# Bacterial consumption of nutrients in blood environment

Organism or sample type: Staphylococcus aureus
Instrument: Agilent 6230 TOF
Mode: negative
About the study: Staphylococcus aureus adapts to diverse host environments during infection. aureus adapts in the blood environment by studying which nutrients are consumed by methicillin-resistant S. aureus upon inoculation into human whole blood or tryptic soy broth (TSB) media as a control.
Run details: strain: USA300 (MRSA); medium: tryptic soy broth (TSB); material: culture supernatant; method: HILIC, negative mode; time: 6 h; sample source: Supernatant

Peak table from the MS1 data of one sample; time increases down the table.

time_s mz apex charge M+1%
166 572.005 4.7e4 - -
166 133.922 2.5e4 - -
166 124.998 1.5e4 - -
166 337.053 1.1e4 - -
166 522.092 8.6e3 - -
166 1129.119 8.1e3 - -
166 401.079 7.7e3 - -
166 126.997 6.3e3 - -
167 115.919 4.6e4 - -
167 142.928 3.1e4 - -
167 114.932 2.9e4 - -
167 813.210 2.2e4 1 42
167 911.184 2.2e4 1 35
167 426.105 1.8e4 - -
167 124.954 1.6e4 - -
167 691.965 1.5e4 - -
167 523.090 1.4e4 - -
167 625.224 1.3e4 1 41
167 376.054 1.2e4 - -
167 1031.143 1.2e4 1 33
167 611.176 9.5e3 - -
167 496.012 7.4e3 - -
167 811.923 6.9e3 - -
168 1055.890 3.3e4 - -
168 513.194 2.2e4 - -
168 395.059 2.1e4 - -
168 474.029 2.1e4 - -
168 1053.873 1.4e4 - -
168 568.264 1.1e4 - -
168 715.233 1.1e4 1 39
168 395.119 1.1e4 - -
168 909.901 9.5e3 - -
168 514.177 8.8e3 - -
168 933.167 8.3e3 - -
168 421.107 6.0e3 - -
169 595.272 5.0e4 1 39
169 370.043 4.4e4 - -
169 393.075 1.9e4 - -
169 495.087 1.5e4 - -
169 1057.899 1.4e4 - -
169 269.957 5.8e3 - -
169 509.143 5.8e3 - -
170 424.114 2.3e4 - -
170 231.931 2.2e4 - -
170 554.179 1.4e4 1 38
170 593.987 1.1e4 - -
170 715.230 1.1e4 1 40
170 453.996 1.0e4 - -
170 240.995 7.4e3 - -
170 835.191 6.0e3 - -
170 111.007 5.9e3 - -
171 294.066 4.9e4 - -
171 271.989 3.3e4 - -
171 485.123 1.7e4 1 44
171 338.075 1.5e4 - -
171 455.114 1.4e4 - -
171 278.048 9.1e3 - -
171 428.117 8.5e3 - -
171 326.135 8.4e3 - -
171 180.979 7.7e3 - -
171 429.106 6.8e3 - -
171 427.100 6.5e3 - -
171 445.092 5.8e3 - -
171 79.957 5.7e3 - -
172 406.075 3.2e4 - -
172 137.967 2.2e4 - -
172 319.088 1.3e4 - -
172 582.282 1.1e4 - -
172 371.045 1.1e4 - -
172 362.110 1.1e4 - -
172 356.016 8.3e3 - -
172 113.934 8.2e3 - -
172 447.155 6.8e3 - -
172 617.253 6.7e3 - -
172 302.095 5.8e3 - -
172 440.088 5.7e3 - -
173 385.134 3.9e4 1 22
173 434.863 2.5e4 - -
173 652.798 2.2e4 - -
173 674.780 1.2e4 - -
173 357.108 1.0e4 - -
173 524.168 9.7e3 - -
173 314.055 9.3e3 - -
173 138.859 7.8e3 - -
173 252.056 7.0e3 - -
173 407.093 6.7e3 - -
173 669.230 6.4e3 - -
173 453.131 6.2e3 - -
173 442.183 6.1e3 - -
173 539.140 6.0e3 - -
173 313.048 6.0e3 - -
173 565.202 6.0e3 - -
174 336.886 1.8e4 - -
174 456.845 1.4e4 - -
174 438.170 8.3e3 - -
174 492.184 7.3e3 - -
174 427.093 7.3e3 - -
175 709.242 1.7e4 1 44
175 312.059 1.5e4 - -
175 371.042 1.2e4 - -
